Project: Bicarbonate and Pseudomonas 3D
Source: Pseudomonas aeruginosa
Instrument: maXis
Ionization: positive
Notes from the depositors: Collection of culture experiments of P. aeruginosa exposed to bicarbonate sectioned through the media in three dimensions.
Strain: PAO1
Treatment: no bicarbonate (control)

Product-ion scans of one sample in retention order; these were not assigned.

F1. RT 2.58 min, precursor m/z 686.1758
m/z;Abundance
506.697;8
478.552;10
478.087;17
477.093;23
476.094;100
462.167;9
462.078;8
461.072;13
354.902;8
341.281;8
298.988;8
251.041;8
152.055;10
136.068;10

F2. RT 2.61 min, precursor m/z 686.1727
m/z;Abundance
623.281;13
567.229;15
478.974;13
478.092;23
477.092;40
476.096;100
474.312;14
474.095;17
461.064;15
459.286;15
456.551;15
443.166;14
400.441;15
400.119;14

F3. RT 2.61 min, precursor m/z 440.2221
m/z;Abundance
328.142;8
324.172;6
318.886;5
286.137;10
255.143;11
251.089;5
245.124;5
240.953;6
234.072;11
233.070;100
169.101;6
167.147;5
156.083;5
115.066;6

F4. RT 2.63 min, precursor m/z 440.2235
m/z;Abundance
374.168;13
372.210;13
368.198;13
310.172;12
299.308;15
286.141;12
270.160;15
265.738;12
234.073;14
233.068;100
189.087;17
183.150;12
180.081;12
127.087;13

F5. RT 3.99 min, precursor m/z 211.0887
m/z;Abundance
211.085;20
197.071;67
196.932;12
196.061;46
183.095;22
182.086;12
181.076;19
179.060;38
169.075;17
168.069;100
167.057;18
157.976;13
114.045;12
103.053;14

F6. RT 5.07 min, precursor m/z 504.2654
m/z;Abundance
504.263;100
489.081;13
488.290;13
487.246;15
486.248;17
475.726;14
469.254;15
467.241;11
465.026;12
367.207;10
312.803;10
256.221;11
248.059;12
223.051;10

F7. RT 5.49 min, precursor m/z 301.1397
m/z;Abundance
286.182;73
226.122;23
198.092;45
186.056;36
184.076;27
183.069;25
176.072;23
159.068;100
158.060;27
156.079;17
145.057;18
134.063;17
120.044;19
91.057;26

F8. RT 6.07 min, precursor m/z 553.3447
m/z;Abundance
528.147;12
417.160;11
393.144;11
306.153;11
287.184;22
286.181;100
271.186;16
270.182;19
269.176;33
268.213;12
268.169;94
231.136;13
146.094;10
135.080;12

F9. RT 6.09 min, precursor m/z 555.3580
m/z;Abundance
534.098;5
511.286;5
287.225;6
287.184;16
287.104;5
286.181;100
271.191;7
270.188;40
268.172;12
268.070;6
260.162;5
255.131;5
218.873;5
140.149;6

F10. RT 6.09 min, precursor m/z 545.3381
m/z;Abundance
427.129;4
371.209;5
321.195;5
320.946;4
318.140;5
288.187;4
287.186;12
286.181;100
270.194;4
260.169;10
258.188;5
258.086;5
233.156;5
140.170;5

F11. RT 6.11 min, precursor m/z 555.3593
m/z;Abundance
431.979;9
355.124;10
287.187;23
286.180;100
271.187;21
270.186;91
268.183;9
260.163;9
193.052;9
184.076;8
175.049;9
171.079;9
158.059;9
80.907;9

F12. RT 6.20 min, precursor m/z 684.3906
m/z;Abundance
438.194;3
437.195;9
284.127;2
273.201;4
272.202;21
271.190;27
270.186;100
254.176;2
173.820;2

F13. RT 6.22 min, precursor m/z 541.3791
m/z;Abundance
273.204;14
272.202;100
271.189;14
270.186;60

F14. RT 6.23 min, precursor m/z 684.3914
m/z;Abundance
551.856;9
453.170;9
438.202;9
427.984;8
344.237;9
328.842;9
292.168;9
273.206;28
272.202;100
271.191;28
270.185;59
233.129;9
180.084;8
174.066;9

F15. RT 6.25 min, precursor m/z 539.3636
m/z;Abundance
300.200;3
288.197;3
284.201;2
273.203;10
272.202;100
271.190;13
270.186;68
261.144;2
212.805;3
159.068;2

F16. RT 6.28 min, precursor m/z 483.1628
m/z;Abundance
453.242;19
393.164;23
351.839;19
328.107;19
320.839;17
296.913;15
289.196;33
288.200;100
279.984;18
278.065;16
274.184;17
193.160;18
192.886;17
107.090;20

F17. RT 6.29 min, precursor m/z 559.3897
m/z;Abundance
320.179;4
290.201;4
289.201;38
288.197;100
274.209;5
274.177;6
273.204;33
273.122;4
272.201;92
271.192;13
270.187;35
228.103;4
184.080;6
142.952;4

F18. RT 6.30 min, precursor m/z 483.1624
m/z;Abundance
451.268;14
377.260;12
313.930;15
304.004;14
289.204;25
288.199;100
277.188;14
272.203;15
241.973;14
215.113;16
200.063;14
194.084;12
160.132;14
81.036;13

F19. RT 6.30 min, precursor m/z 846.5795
m/z;Abundance
824.868;9
521.526;11
513.748;10
300.814;10
289.197;37
288.234;17
288.197;100
273.203;12
272.202;26
270.185;13
265.180;10
264.325;9
220.943;10
111.080;9

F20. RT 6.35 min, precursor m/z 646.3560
m/z;Abundance
646.349;45
601.277;23
538.318;25
499.293;25
452.268;23
376.086;22
315.107;70
314.273;35
313.274;100
311.167;23
257.245;25
253.115;29
169.047;24
110.908;25

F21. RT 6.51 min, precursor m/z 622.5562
m/z;Abundance
541.015;7
467.061;7
424.250;7
365.275;7
337.221;7
324.278;11
323.274;27
323.221;11
322.273;100
321.209;7
307.235;7
282.277;13
269.961;8
265.168;7

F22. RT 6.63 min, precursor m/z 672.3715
m/z;Abundance
600.171;16
393.132;15
391.305;17
340.298;16
339.287;100
279.153;17
265.129;14
226.152;14
163.086;16
162.100;14
162.076;28
144.061;15
126.055;14
96.922;15

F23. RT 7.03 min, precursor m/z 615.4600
m/z;Abundance
322.210;3
321.228;7
321.206;7
320.227;18
319.225;100
318.229;3
317.228;15
316.228;12
300.232;10
298.216;5
293.205;3
171.138;6
153.128;8
149.059;3

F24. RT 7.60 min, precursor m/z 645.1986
m/z;Abundance
645.193;23
558.102;22
555.114;23
544.095;25
541.094;21
406.053;40
405.059;43
404.054;22
403.057;24
379.285;21
349.229;28
261.169;24
260.163;100
135.114;26

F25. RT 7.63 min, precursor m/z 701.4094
m/z;Abundance
701.409;100
556.353;8
555.357;15
532.274;5
531.280;8
504.247;6
503.242;12
409.293;29
407.309;7
315.105;15
200.173;5
184.072;13
182.173;5
163.145;4

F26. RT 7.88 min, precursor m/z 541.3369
m/z;Abundance
541.339;100
464.774;16
396.285;25
395.278;54
371.203;28
349.264;14
317.930;16
284.174;15
225.144;21
211.129;38
202.033;13
187.058;16
169.050;19
89.065;15

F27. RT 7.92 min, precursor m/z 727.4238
m/z;Abundance
727.426;100
581.367;23
503.241;25
435.306;35
431.288;13
427.264;12
404.285;13
333.236;14
333.105;14
315.206;15
315.102;28
211.129;23
184.073;14
85.029;14

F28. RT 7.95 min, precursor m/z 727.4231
m/z;Abundance
727.422;100
582.379;10
581.370;14
503.248;11
447.293;8
435.311;19
409.252;8
335.216;8
315.105;11
269.141;7
268.145;7
233.064;7
207.172;8
184.074;14

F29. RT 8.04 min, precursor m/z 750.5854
m/z;Abundance
457.223;15
437.319;15
394.319;24
394.260;21
393.315;42
393.258;19
392.315;46
391.282;21
383.259;17
382.263;63
381.260;100
378.271;15
343.201;17
171.139;15

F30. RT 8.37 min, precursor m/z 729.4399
m/z;Abundance
729.436;100
727.406;9
633.707;7
584.389;9
557.261;7
531.271;15
403.249;14
392.257;10
374.153;7
335.301;8
315.108;13
265.204;8
239.160;11
184.072;31

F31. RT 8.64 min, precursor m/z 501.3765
m/z;Abundance
501.373;100
444.800;15
434.299;12
418.033;11
317.212;14
236.103;14
233.068;12
223.131;14
207.119;12
203.063;15
184.069;15
136.005;13
118.088;12
95.086;12

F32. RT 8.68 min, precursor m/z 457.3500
m/z;Abundance
457.352;100
455.317;13
385.278;11
357.209;9
340.269;12
254.294;12
240.904;9
211.080;9
202.036;11
149.057;10
134.111;10
132.107;16
121.103;10
107.053;13

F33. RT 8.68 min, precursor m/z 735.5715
m/z;Abundance
735.567;4
383.281;3
381.287;7
380.287;33
379.283;100
377.268;4
375.284;4
361.267;4
321.234;3
225.191;3
184.074;32
183.172;2
165.088;2
157.051;3

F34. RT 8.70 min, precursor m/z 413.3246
m/z;Abundance
413.322;100
347.319;11
339.288;11
277.221;12
264.276;11
199.173;11
175.059;12
173.150;11
163.146;22
137.165;11
137.134;13
135.080;15
121.103;13
88.043;14

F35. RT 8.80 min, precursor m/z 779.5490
m/z;Abundance
779.545;100
723.478;9
520.509;9
463.258;8
431.354;8
421.234;8
415.214;8
397.270;8
393.357;9
393.321;8
263.114;10
220.995;9
136.073;10
132.102;8

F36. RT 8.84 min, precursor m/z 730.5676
m/z;Abundance
730.562;14
592.537;12
459.282;18
405.346;11
403.363;12
353.226;11
344.327;12
320.266;14
319.260;11
299.294;11
184.075;100
177.114;19
133.087;17
89.059;16

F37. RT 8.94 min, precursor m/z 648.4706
m/z;Abundance
648.475;100
418.248;17
413.263;16
377.297;17
369.297;16
367.249;15
347.275;16
333.276;23
322.239;15
317.961;16
251.776;17
161.019;16
124.941;16
103.076;17

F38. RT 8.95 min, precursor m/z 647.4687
m/z;Abundance
647.467;100
645.201;11
455.036;11
374.268;10
365.134;10
363.252;11
335.260;12
335.121;10
333.277;13
332.227;11
293.211;16
288.192;10
124.089;11
101.057;10

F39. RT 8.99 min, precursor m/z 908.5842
m/z;Abundance
908.577;10
906.588;11
577.519;11
576.508;38
575.503;100
411.212;10
340.291;9
282.841;9
247.007;12
163.076;18
162.076;57
144.066;11
140.905;10
96.078;10

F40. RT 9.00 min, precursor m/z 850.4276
m/z;Abundance
850.429;100
848.414;28
847.385;13
721.580;14
644.622;14
587.481;14
581.287;13
542.357;13
492.150;13
315.192;12
227.200;14
217.121;16
184.078;15
168.035;15

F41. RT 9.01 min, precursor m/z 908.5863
m/z;Abundance
908.587;19
627.532;15
576.505;49
575.503;100
367.109;14
335.089;14
311.266;18
283.066;14
228.199;14
197.147;15
163.086;19
162.077;53
144.066;20
117.090;14

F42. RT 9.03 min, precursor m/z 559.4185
m/z;Abundance
559.415;100
305.221;8
277.157;12
273.148;9
260.178;16
227.047;9
184.029;11
182.167;9
181.160;17
175.088;11
121.105;10
111.059;10
102.129;11
99.087;9

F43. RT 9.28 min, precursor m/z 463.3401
m/z;Abundance
461.372;82
439.872;82
418.306;71
377.252;70
360.252;69
311.129;71
299.164;76
263.140;78
223.173;68
152.116;82
136.122;100
129.070;79
123.056;74
107.086;75

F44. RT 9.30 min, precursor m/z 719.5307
m/z;Abundance
719.530;100
577.517;18
515.294;12
422.300;13
404.367;15
275.140;14
216.176;12
190.961;14
185.080;12
184.219;13
184.074;67
183.876;13
153.130;12
89.057;13

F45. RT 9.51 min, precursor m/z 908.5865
m/z;Abundance
908.576;20
905.442;15
684.510;14
633.202;13
577.500;18
576.507;33
575.502;100
405.906;14
339.292;18
313.289;14
163.150;13
162.076;81
162.004;14
144.071;14

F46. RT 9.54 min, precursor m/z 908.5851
m/z;Abundance
908.591;16
618.527;16
576.512;42
575.505;100
573.549;13
397.278;13
339.292;13
311.259;18
265.249;14
230.212;14
191.178;13
163.082;13
162.077;87
135.117;14

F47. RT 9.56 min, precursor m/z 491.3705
m/z;Abundance
489.399;57
430.781;36
417.306;29
399.444;32
349.215;34
317.362;30
304.274;33
292.144;30
245.881;29
211.135;100
173.089;30
166.099;37
124.088;33
122.074;36

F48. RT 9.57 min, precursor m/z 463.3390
m/z;Abundance
461.350;97
461.339;70
417.335;100
417.257;65
374.331;68
261.176;67
251.130;70
235.139;70
206.122;63
190.912;64
166.911;73
132.995;64
124.088;68
97.100;70

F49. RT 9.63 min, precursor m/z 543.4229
m/z;Abundance
543.417;100
541.528;16
541.269;15
540.363;15
405.293;16
347.189;16
279.097;17
272.183;21
265.178;15
264.265;39
263.162;17
256.263;15
141.089;15
107.059;17

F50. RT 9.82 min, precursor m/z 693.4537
m/z;Abundance
693.454;100
691.507;22
550.495;39
549.488;72
505.346;17
437.213;15
367.318;33
352.253;23
351.250;33
351.216;16
349.231;18
321.241;16
286.178;18
260.167;18

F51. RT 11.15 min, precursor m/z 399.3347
m/z;Abundance
399.335;100
381.331;21
317.163;12
296.292;14
228.228;13
185.115;12
161.071;12
159.092;22
158.084;19
150.094;24
149.049;13
132.079;11
117.109;11
107.087;12

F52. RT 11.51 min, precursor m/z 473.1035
m/z;Abundance
473.109;43
471.408;17
471.107;33
466.244;14
461.958;15
431.437;16
429.365;16
347.335;18
346.309;16
177.069;16
173.115;14
172.116;100
116.053;25
111.084;14

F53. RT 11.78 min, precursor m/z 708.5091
m/z;Abundance
665.463;21
664.452;49
663.449;82
610.404;16
609.396;26
608.506;14
608.395;87
607.388;100
564.500;13
552.333;56
551.327;92
495.264;50
439.203;13
288.198;14

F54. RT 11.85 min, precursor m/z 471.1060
m/z;Abundance
469.551;19
469.362;16
358.165;17
296.174;18
241.902;17
201.102;16
172.115;100
165.110;16
149.083;15
147.119;16
118.086;14
116.053;44
109.067;15
101.074;32

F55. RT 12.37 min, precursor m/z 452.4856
m/z;Abundance
452.487;100
432.877;11
304.157;12
293.257;11
287.266;10
256.264;18
240.270;15
228.228;15
200.860;10
169.938;10
149.140;11
139.149;13
103.038;10
83.089;12

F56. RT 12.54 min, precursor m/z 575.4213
m/z;Abundance
575.418;100
573.440;17
529.466;19
463.301;35
407.325;16
253.102;17
247.079;19
245.183;18
243.090;16
225.139;17
213.068;16
193.010;17
190.099;16
112.050;16

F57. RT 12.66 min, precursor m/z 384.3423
m/z;Abundance
384.345;100
382.273;21
367.347;18
348.265;24
345.215;19
343.227;26
343.138;23
338.310;18
241.046;20
187.108;19
177.169;22
116.056;19
106.065;27
101.078;21

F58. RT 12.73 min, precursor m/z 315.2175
m/z;Abundance
315.216;24
268.209;13
255.137;12
202.177;12
189.071;13
188.071;54
186.055;25
176.068;16
175.062;100
149.092;14
147.087;12
147.067;15
146.061;65
78.950;14

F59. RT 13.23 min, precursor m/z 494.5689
m/z;Abundance
494.567;100
492.451;13
393.401;15
393.338;13
390.297;16
270.321;14
228.025;15
224.019;14
207.100;14
205.117;15
175.920;14
165.111;15
124.937;20
98.917;14

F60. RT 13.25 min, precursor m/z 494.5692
m/z;Abundance
494.569;100
451.162;8
358.086;13
317.020;8
307.951;8
255.128;8
254.960;8
242.290;12
221.179;9
213.005;8
210.085;9
203.903;8
193.884;11
129.054;11
